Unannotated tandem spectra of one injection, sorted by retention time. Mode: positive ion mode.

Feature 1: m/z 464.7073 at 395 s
89.059:100; 71.084:32; 60.080:31; 133.085:30; 69.069:29; 67.053:24; 81.069:24; 95.085:23; 119.084:23; 283.261:23; 73.028:21; 83.085:20; 62.928:19; 71.048:19; 91.054:18; 77.038:17; 87.043:17; 70.065:15; 85.100:15; 73.046:15; 93.069:14; 197.079:13; 109.100:12; 97.100:12; 79.053:12; 107.084:11; 73.064:11; 60.044:10; 88.075:10; 311.292:10; 105.069:8; 109.027:8; 121.100:8; 101.059:7; 64.927:7; 97.065:7

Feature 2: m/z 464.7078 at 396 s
89.059:100; 69.069:32; 71.085:31; 73.046:26; 81.069:23; 67.053:22; 133.085:21; 73.028:19; 71.049:19; 283.262:18; 95.085:18; 87.043:17; 60.080:17; 197.079:17; 91.053:16; 83.085:16; 85.100:15; 109.099:13; 119.084:13; 93.069:12; 70.065:12; 62.928:11; 79.054:11; 97.100:10; 77.038:10; 107.084:10; 311.292:9; 105.068:9; 60.044:9; 73.063:8; 109.028:7; 121.100:7; 88.075:7; 101.060:7; 439.199:6; 123.080:6

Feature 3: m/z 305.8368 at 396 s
89.059:100; 69.069:37; 73.046:33; 71.085:28; 133.085:22; 81.069:22; 67.053:21; 95.084:19; 83.085:19; 283.261:19; 73.027:18; 71.048:18; 197.080:16; 60.080:16; 85.100:16; 119.085:15; 70.065:15; 77.038:15; 87.043:14; 91.053:14; 109.100:12; 79.053:12; 62.928:10; 93.069:10; 97.100:9; 73.063:9; 60.044:9; 107.084:8; 105.069:8; 109.028:8; 121.100:7; 123.079:7; 97.064:6; 65.038:6; 207.031:6; 281.049:6

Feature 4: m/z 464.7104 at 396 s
89.059:100; 73.046:36; 71.085:32; 69.069:30; 67.053:23; 133.085:22; 95.085:21; 81.069:20; 71.048:19; 73.028:19; 87.043:17; 83.085:16; 283.262:16; 85.100:14; 197.079:13; 77.038:13; 109.100:13; 60.080:12; 91.053:11; 70.065:11; 79.054:11; 97.100:11; 93.069:10; 62.928:10; 119.085:10; 311.293:9; 73.063:8; 105.069:8; 109.027:8; 207.031:7; 101.059:7; 107.084:7; 88.075:7; 121.100:7; 123.079:6; 298.344:6

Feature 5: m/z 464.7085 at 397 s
89.059:100; 71.085:31; 73.046:29; 69.069:26; 133.085:23; 67.054:20; 81.069:19; 71.049:18; 85.100:17; 73.028:17; 95.084:17; 283.262:17; 83.084:15; 77.038:13; 197.080:13; 87.043:12; 79.053:12; 109.100:11; 119.084:11; 91.053:11; 62.928:10; 60.080:10; 70.064:9; 93.069:9; 311.292:8; 97.100:8; 109.027:7; 60.044:6; 107.084:6; 105.069:6; 439.200:6; 121.100:6; 88.075:6; 73.063:6; 64.927:5; 90.062:5

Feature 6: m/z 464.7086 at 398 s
89.059:100; 71.085:26; 73.046:24; 133.085:24; 69.069:20; 67.053:19; 283.261:16; 81.069:16; 95.084:15; 73.028:14; 87.043:12; 71.048:12; 83.085:12; 85.101:12; 311.292:10; 79.053:10; 70.065:10; 91.054:10; 60.080:9; 119.084:9; 109.100:9; 197.080:8; 62.928:8; 77.038:8; 97.101:8; 93.069:7; 60.044:6; 107.084:6; 105.069:6; 64.926:6; 88.075:5; 73.062:5; 97.065:4; 439.199:4

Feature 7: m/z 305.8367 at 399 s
89.059:100; 71.085:23; 133.085:21; 69.069:19; 73.046:17; 81.069:15; 95.085:15; 73.028:14; 283.262:14; 67.053:14; 87.043:13; 85.100:11; 91.053:11; 71.048:11; 77.038:9; 119.084:9; 83.084:8; 79.053:8; 62.928:8; 70.065:8; 60.080:7; 197.079:7; 93.069:6; 97.100:6; 107.084:6; 109.100:5; 105.069:5; 90.062:5; 121.100:5; 60.045:5; 88.075:4

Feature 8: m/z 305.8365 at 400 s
89.059:100; 71.085:22; 133.085:17; 283.261:16; 69.069:15; 95.084:15; 67.054:15; 81.069:14; 73.028:13; 87.043:12; 73.046:12; 83.085:11; 70.064:10; 62.928:9; 109.100:8; 91.053:8; 119.084:8; 85.100:8; 77.038:8; 71.048:7; 79.054:6; 107.084:6; 88.075:6; 197.079:6; 93.069:6; 60.044:6; 60.080:5; 73.063:5; 105.068:5; 64.926:5; 97.101:5; 121.100:4; 101.059:4; 97.064:4

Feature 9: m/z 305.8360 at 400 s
89.059:100; 71.085:21; 133.085:19; 69.069:15; 67.054:14; 73.027:14; 87.043:14; 81.069:13; 283.261:13; 95.085:13; 71.048:12; 73.045:11; 83.085:10; 119.084:10; 77.037:10; 85.100:8; 62.928:8; 70.064:8; 91.054:8; 109.100:7; 93.069:7; 79.053:6; 60.080:6; 107.085:6; 97.100:5; 60.044:5; 197.079:5; 116.015:5; 88.075:4; 64.926:4; 101.059:4; 97.064:4

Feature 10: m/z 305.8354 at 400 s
89.059:100; 71.085:23; 133.085:18; 283.262:18; 67.053:17; 69.069:16; 95.084:15; 73.028:13; 81.069:13; 87.043:13; 83.085:11; 85.100:10; 73.046:10; 91.053:10; 119.084:9; 71.048:9; 77.038:9; 79.054:9; 70.065:8; 62.928:8; 109.100:7; 93.069:7; 60.080:7; 60.044:6; 116.015:6; 121.100:5; 88.075:5; 97.100:5; 197.080:5; 73.063:4; 105.069:4; 64.926:4; 90.062:4; 107.084:4

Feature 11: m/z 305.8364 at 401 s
89.059:100; 71.085:24; 81.069:17; 69.069:16; 283.262:16; 67.054:15; 95.084:15; 133.085:14; 73.027:12; 87.043:10; 85.100:9; 119.084:9; 62.928:9; 71.048:8; 73.045:8; 77.037:8; 83.085:8; 109.100:8; 91.053:7; 60.080:7; 79.053:6; 60.044:6; 70.065:6; 116.015:5; 97.100:5; 93.069:5; 107.084:5; 88.075:4

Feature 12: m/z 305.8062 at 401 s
89.050:100; 71.078:21; 133.072:17; 69.062:15; 67.047:14; 283.234:14; 95.075:12; 87.035:11; 81.061:11; 83.076:10; 77.030:9; 85.092:9; 73.020:9; 70.058:8; 73.039:8; 71.042:7; 62.922:7; 91.045:7; 109.090:7; 119.073:7; 93.059:6; 60.074:6; 79.045:6; 97.054:5; 107.074:5; 116.003:5; 105.058:4; 60.039:4; 90.053:4; 97.091:4; 65.032:4

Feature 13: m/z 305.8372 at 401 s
89.059:100; 71.085:20; 133.085:16; 283.261:16; 81.069:13; 69.069:13; 95.084:12; 67.053:11; 73.028:11; 87.043:10; 71.049:9; 91.054:9; 83.085:8; 77.038:8; 85.101:8; 73.046:7; 119.084:7; 62.928:7; 109.101:7; 79.054:6; 70.065:6; 60.080:5; 107.084:5; 93.069:5; 105.069:5; 121.099:5; 60.044:5; 64.927:4; 73.064:4

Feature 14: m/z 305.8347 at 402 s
89.059:100; 71.085:24; 69.069:19; 81.069:17; 283.261:16; 67.053:15; 133.085:15; 95.084:13; 87.043:12; 73.028:11; 83.085:10; 85.100:10; 91.053:9; 73.045:9; 109.100:8; 71.049:8; 62.928:8; 70.065:8; 77.037:7; 97.100:7; 119.084:6; 60.044:6; 79.054:6; 60.080:5; 93.069:5; 107.084:5; 101.059:5; 88.075:4; 123.116:4; 90.062:4; 105.069:4; 73.064:4

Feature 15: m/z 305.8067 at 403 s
89.050:100; 71.078:21; 69.062:17; 67.047:17; 95.075:15; 133.072:14; 283.234:14; 81.061:13; 85.092:12; 83.077:12; 87.035:11; 73.039:10; 73.021:10; 62.922:8; 91.045:8; 109.089:8; 79.046:8; 93.060:8; 119.073:8; 97.091:8; 70.058:7; 71.041:7; 77.030:6; 60.074:6; 121.088:5; 97.054:5; 123.068:5; 60.039:5; 88.066:5; 90.054:4; 73.057:4; 107.074:4

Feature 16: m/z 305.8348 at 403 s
89.059:100; 71.085:23; 69.069:18; 95.084:17; 283.261:15; 67.053:15; 133.085:14; 81.069:13; 87.043:11; 109.100:11; 73.046:10; 71.048:10; 83.085:10; 77.038:10; 85.101:10; 73.028:9; 70.065:9; 62.928:9; 79.053:8; 91.054:8; 60.044:8; 93.069:6; 107.084:6; 65.037:6; 88.074:5; 105.069:5; 73.064:5; 119.084:5; 121.099:5; 97.100:5; 197.079:4; 123.079:4; 60.080:4; 101.058:4

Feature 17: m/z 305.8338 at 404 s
89.059:100; 71.085:25; 95.084:19; 81.069:17; 283.261:16; 133.085:16; 69.069:16; 67.054:16; 87.043:14; 73.046:12; 109.100:11; 71.048:10; 83.084:10; 85.100:10; 91.053:10; 77.038:9; 73.027:9; 79.053:9; 119.084:8; 70.066:8; 107.085:7; 62.928:7; 93.069:7; 60.044:6; 97.100:6; 73.064:6; 121.099:5; 97.063:5; 64.926:5; 60.080:5; 123.115:4; 88.074:4; 123.079:4

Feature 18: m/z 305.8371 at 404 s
89.059:100; 71.085:29; 283.261:17; 95.084:16; 67.053:16; 69.069:15; 81.069:15; 83.085:13; 133.085:13; 73.046:13; 87.043:12; 109.100:12; 85.101:12; 71.049:10; 73.028:9; 93.069:9; 79.054:9; 77.038:9; 91.053:9; 107.084:9; 70.064:8; 62.928:8; 119.084:8; 97.101:7; 121.099:7; 60.044:7; 123.079:5; 105.068:5; 101.059:5; 60.080:5; 90.062:4; 73.063:4; 88.074:4; 97.064:4; 65.037:4

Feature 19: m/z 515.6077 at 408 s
89.059:100; 71.085:42; 73.046:41; 283.261:28; 69.069:26; 67.054:23; 81.069:23; 95.085:22; 77.038:18; 87.043:18; 109.100:16; 133.086:15; 62.928:15; 85.100:15; 83.085:15; 71.049:15; 73.027:14; 311.292:14; 70.065:13; 91.053:13; 79.053:11; 281.049:11; 207.030:10; 97.100:9; 439.201:9; 60.080:9; 93.069:9; 107.084:8; 64.926:8; 60.045:8; 101.060:8; 121.100:8; 119.085:7; 495.262:7; 65.037:7; 88.075:7

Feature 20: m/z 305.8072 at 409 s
89.050:100; 73.039:70; 71.078:36; 69.062:28; 283.234:25; 67.047:24; 81.061:20; 85.092:18; 95.075:17; 83.077:16; 133.072:16; 73.021:16; 62.922:15; 87.034:15; 77.030:14; 207.010:14; 70.058:14; 109.089:14; 71.042:13; 91.045:12; 79.046:12; 73.056:12; 281.022:11; 93.059:11; 121.088:11; 97.091:11; 107.075:10; 60.039:10; 147.050:9; 88.066:9; 60.074:8; 119.072:8; 64.920:8; 105.059:7; 97.056:7; 123.103:6

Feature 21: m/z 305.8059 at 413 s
89.050:100; 67.047:70; 81.061:42; 71.078:42; 95.075:40; 79.046:40; 77.030:37; 69.063:34; 91.044:32; 283.234:25; 85.092:23; 93.060:19; 109.089:19; 62.922:18; 83.076:17; 88.066:17; 60.074:17; 87.035:16; 65.032:16; 133.073:16; 71.041:15; 70.058:15; 97.090:15; 73.039:14; 73.020:14; 107.074:13; 105.059:12; 123.067:10; 60.037:10; 64.920:9; 74.088:9; 97.056:9; 73.056:8; 119.073:8; 121.087:8; 284.235:7

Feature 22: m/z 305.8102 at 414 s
89.051:100; 67.047:65; 71.079:44; 77.031:40; 81.062:39; 91.046:38; 69.063:37; 95.076:34; 79.047:34; 283.237:27; 93.060:19; 83.077:19; 60.075:19; 109.091:19; 71.042:18; 62.923:18; 133.073:18; 85.093:17; 70.059:17; 87.035:15; 73.039:14; 107.075:14; 73.021:13; 97.092:13; 105.060:13; 65.032:13; 88.067:12; 121.089:12; 97.056:10; 60.039:9; 72.075:8; 115.043:8; 119.075:8; 123.069:8; 115.064:7; 73.057:7

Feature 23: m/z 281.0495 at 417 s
73.046:100; 190.999:81; 179.000:67; 176.980:40; 162.966:30; 160.987:17; 205.015:14; 118.994:14; 175.977:13; 113.025:13; 189.023:10; 232.952:10; 207.028:9; 115.002:8; 201.023:7; 177.017:6; 175.991:6; 192.981:4; 248.991:4

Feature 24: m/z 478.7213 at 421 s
73.046:100; 89.059:75; 67.054:47; 81.069:36; 71.085:34; 95.085:34; 79.053:31; 69.069:29; 283.262:28; 77.038:27; 91.053:25; 83.085:24; 60.044:24; 207.030:23; 71.049:23; 62.928:22; 70.065:18; 109.100:17; 85.100:16; 97.100:15; 73.028:15; 93.069:15; 87.044:15; 281.049:14; 197.080:14; 88.074:14; 60.080:13; 81.018:13; 311.294:12; 133.086:12; 266.998:10; 105.069:10; 65.038:10; 107.084:10; 121.100:10; 119.084:9

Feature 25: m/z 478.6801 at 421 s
89.051:100; 73.039:93; 67.047:59; 81.062:52; 71.078:45; 69.063:40; 95.076:40; 91.045:34; 283.236:34; 79.046:31; 77.031:30; 71.042:29; 83.077:26; 60.039:22; 62.923:22; 109.090:19; 207.013:19; 133.074:19; 60.074:19; 97.092:18; 87.035:18; 85.093:17; 107.074:17; 70.059:16; 197.062:16; 311.265:15; 88.067:14; 65.032:14; 93.060:14; 121.089:13; 73.057:12; 73.020:12; 266.972:12; 281.023:11; 81.010:11; 119.073:10

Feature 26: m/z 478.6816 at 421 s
89.051:100; 73.040:75; 67.048:66; 81.062:57; 71.079:51; 95.076:49; 69.063:47; 79.046:39; 77.031:37; 91.045:34; 283.237:33; 71.043:33; 83.078:33; 87.036:31; 109.091:27; 70.059:23; 73.022:23; 97.092:23; 62.923:23; 197.063:22; 133.075:21; 85.093:20; 88.067:20; 207.013:20; 60.075:20; 93.061:19; 60.039:19; 311.266:18; 73.056:15; 65.033:14; 107.075:13; 121.089:13; 64.921:12; 81.011:12; 281.025:10; 309.250:10

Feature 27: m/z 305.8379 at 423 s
89.059:100; 73.046:41; 71.085:41; 67.053:36; 69.069:33; 81.069:31; 95.085:31; 283.262:26; 77.038:25; 62.928:24; 91.053:21; 87.043:20; 71.049:19; 73.028:19; 60.044:18; 85.100:17; 109.100:17; 83.085:15; 133.086:15; 70.065:15; 79.053:14; 88.075:13; 197.080:13; 93.068:12; 60.080:12; 121.100:11; 107.085:10; 97.101:10; 64.926:10; 119.084:9; 101.058:9; 105.068:9; 72.082:8; 73.063:8; 65.038:7; 147.065:7

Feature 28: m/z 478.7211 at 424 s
89.059:100; 73.046:59; 71.085:47; 67.054:40; 81.069:37; 69.069:35; 283.261:34; 77.038:32; 91.053:29; 83.085:28; 95.084:28; 85.100:28; 79.053:27; 62.928:25; 133.085:23; 73.028:23; 70.064:22; 87.043:22; 71.049:22; 109.100:21; 60.044:21; 197.079:20; 97.100:20; 311.292:18; 88.075:18; 60.080:16; 105.069:15; 73.063:14; 107.084:12; 65.038:12; 309.277:12; 439.199:11; 93.068:10; 121.099:10; 64.926:9; 207.031:9

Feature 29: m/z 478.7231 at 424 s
89.059:100; 73.046:49; 71.085:46; 67.053:39; 71.048:31; 62.928:30; 69.069:29; 283.261:29; 95.084:28; 81.069:28; 85.100:24; 91.053:23; 73.028:23; 87.043:22; 83.085:21; 77.038:21; 79.053:19; 197.079:19; 60.044:19; 70.065:19; 133.085:17; 311.293:17; 88.075:16; 109.100:16; 97.100:15; 93.069:15; 60.080:15; 64.926:12; 105.069:11; 107.084:10; 101.059:10; 121.099:10; 439.200:10; 119.085:9; 73.063:9; 207.030:9

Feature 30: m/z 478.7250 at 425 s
89.059:100; 73.046:58; 71.085:49; 71.048:36; 67.053:35; 69.069:35; 95.084:34; 81.069:34; 283.261:34; 62.928:24; 133.086:23; 85.100:22; 60.044:21; 197.079:21; 83.085:20; 79.054:20; 109.100:19; 311.292:19; 93.069:19; 87.044:18; 70.065:18; 73.027:18; 91.053:18; 77.038:17; 73.063:14; 107.084:14; 97.099:14; 60.080:13; 88.075:12; 64.926:11; 439.200:10; 119.084:10; 97.064:10; 147.064:10; 121.099:10; 65.038:9

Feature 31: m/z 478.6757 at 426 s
89.050:100; 73.039:50; 71.078:47; 95.075:36; 283.233:32; 60.038:32; 67.047:31; 71.041:29; 81.061:29; 69.062:27; 133.072:24; 77.031:23; 62.922:23; 91.044:22; 109.089:22; 83.077:21; 73.021:21; 311.262:21; 85.092:20; 87.035:19; 70.058:19; 93.059:18; 197.060:18; 123.068:14; 79.045:14; 88.066:14; 97.091:14; 60.074:12; 439.157:12; 105.058:11; 121.088:11; 107.074:10; 119.072:10; 309.248:10; 207.010:10; 184.054:9

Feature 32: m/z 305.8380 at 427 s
89.059:100; 71.085:45; 69.069:42; 81.069:39; 73.046:37; 67.053:35; 95.085:33; 283.262:33; 62.928:28; 83.085:27; 71.049:24; 85.100:24; 77.038:23; 60.044:23; 91.054:21; 87.044:21; 109.100:19; 133.086:19; 60.080:18; 73.028:17; 70.065:16; 107.084:16; 79.053:16; 197.080:13; 64.926:13; 88.075:13; 93.068:12; 97.101:11; 97.064:11; 121.099:11; 123.079:10; 101.059:10; 135.115:9; 73.063:9; 105.069:9; 123.115:9

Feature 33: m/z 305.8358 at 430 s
89.059:100; 71.085:51; 95.085:40; 283.261:38; 73.046:35; 81.069:33; 83.085:32; 67.054:32; 69.069:29; 62.928:26; 91.053:26; 70.065:25; 133.086:23; 73.028:23; 71.048:21; 87.044:21; 77.038:20; 60.044:20; 109.100:19; 97.100:19; 85.100:17; 93.070:17; 79.054:17; 60.080:16; 88.075:15; 119.084:15; 105.068:14; 64.926:13; 184.071:12; 107.084:11; 250.061:10; 123.080:10; 97.064:10; 99.043:9; 197.079:9; 123.115:9

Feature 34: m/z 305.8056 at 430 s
89.050:100; 71.078:51; 67.047:42; 69.062:40; 73.039:36; 81.061:34; 283.233:32; 95.075:31; 62.922:27; 77.030:26; 83.076:26; 109.089:25; 85.092:24; 133.072:23; 87.034:22; 91.045:22; 93.060:21; 73.020:19; 70.057:18; 60.038:18; 97.091:18; 79.045:17; 71.042:17; 107.074:17; 123.067:15; 97.055:14; 88.066:13; 250.036:13; 101.050:13; 121.087:12; 105.059:11; 60.075:11; 119.072:10; 73.056:10; 197.060:9; 113.047:9

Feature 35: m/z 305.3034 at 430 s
89.050:100; 67.047:51; 71.078:47; 69.062:45; 81.061:37; 73.039:37; 95.075:36; 283.234:33; 83.077:33; 109.089:31; 91.044:30; 62.922:29; 71.042:27; 77.031:25; 87.035:23; 85.092:21; 250.036:21; 133.072:19; 79.045:19; 70.058:18; 123.068:18; 107.074:17; 93.060:17; 73.021:17; 60.038:16; 60.074:16; 97.090:14; 101.049:14; 119.072:13; 97.055:13; 105.058:12; 121.088:12; 65.032:12; 133.084:12; 123.103:12; 85.057:11

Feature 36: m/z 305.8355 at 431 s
89.059:100; 67.053:75; 71.085:67; 95.085:64; 69.069:61; 81.069:53; 83.085:40; 109.100:37; 73.046:36; 71.049:35; 283.262:35; 77.038:34; 62.928:30; 87.043:29; 97.100:28; 91.053:26; 73.028:26; 70.065:25; 79.054:25; 93.068:24; 85.100:24; 107.084:24; 250.061:22; 184.073:21; 121.100:21; 60.044:18; 119.084:18; 88.075:18; 123.080:17; 123.116:17; 133.085:17; 97.064:15; 115.075:13; 133.098:13; 64.926:13; 90.976:12

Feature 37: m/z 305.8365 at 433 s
89.059:100; 71.085:78; 69.069:70; 67.053:66; 95.085:63; 81.069:61; 83.085:51; 109.100:44; 283.261:37; 85.100:36; 79.054:34; 91.053:33; 87.043:33; 93.069:31; 71.048:29; 62.928:29; 73.028:27; 70.065:27; 77.038:26; 73.046:26; 133.084:24; 107.084:22; 60.044:22; 97.064:20; 97.100:20; 119.084:19; 121.100:19; 101.059:18; 123.080:17; 184.072:16; 87.092:14; 105.068:14; 111.081:14; 123.116:14; 135.115:14; 113.058:14

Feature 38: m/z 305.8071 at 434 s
89.051:100; 95.076:59; 69.063:52; 71.078:51; 67.047:50; 81.061:44; 109.090:36; 83.077:34; 283.235:31; 71.042:27; 73.039:27; 79.046:25; 77.031:24; 87.035:24; 85.092:23; 93.060:23; 91.045:23; 62.922:22; 70.058:22; 107.074:21; 97.092:21; 133.074:20; 73.021:16; 123.103:16; 60.039:15; 121.088:14; 97.056:13; 119.073:13; 105.059:13; 123.067:13; 65.032:12; 101.049:12; 88.066:11; 113.048:11; 184.054:11; 85.056:10

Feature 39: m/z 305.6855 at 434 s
89.059:100; 71.085:58; 67.053:51; 95.084:48; 81.069:48; 69.069:47; 83.085:35; 73.046:35; 109.100:34; 91.054:32; 283.262:29; 85.100:28; 62.928:28; 133.084:28; 87.043:27; 71.048:27; 77.038:25; 79.053:24; 73.027:21; 97.100:21; 93.069:20; 70.066:19; 123.079:17; 119.083:16; 105.069:16; 107.084:15; 60.044:14; 121.099:14; 184.072:13; 133.097:12; 88.075:12; 73.063:12; 97.064:12; 135.115:11; 123.115:11; 64.927:11

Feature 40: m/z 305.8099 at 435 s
89.051:100; 71.079:48; 73.039:44; 95.076:39; 69.063:38; 67.047:36; 81.062:36; 283.238:33; 62.923:32; 70.059:29; 109.091:28; 73.022:26; 83.077:25; 133.073:23; 91.046:23; 85.093:23; 77.031:21; 87.036:20; 71.042:19; 93.061:18; 60.039:17; 79.047:17; 97.091:15; 105.060:13; 119.074:12; 184.057:12; 123.069:11; 121.089:11; 107.075:11; 284.239:10; 97.056:10; 207.013:9; 60.075:9; 64.921:9; 101.050:9; 281.026:8

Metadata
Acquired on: 6540 Q-TOF LC/MS
Preparation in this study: Purified toxin standards analysed by reverse-phase LC-MS/MS on an Agilent 6540 Q-TOF.
Run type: standard
Material: maitotoxin-3
Dataset: MetaboLights MTBLS599 - GNPS Marine toxins spectral database for dereplication purpose
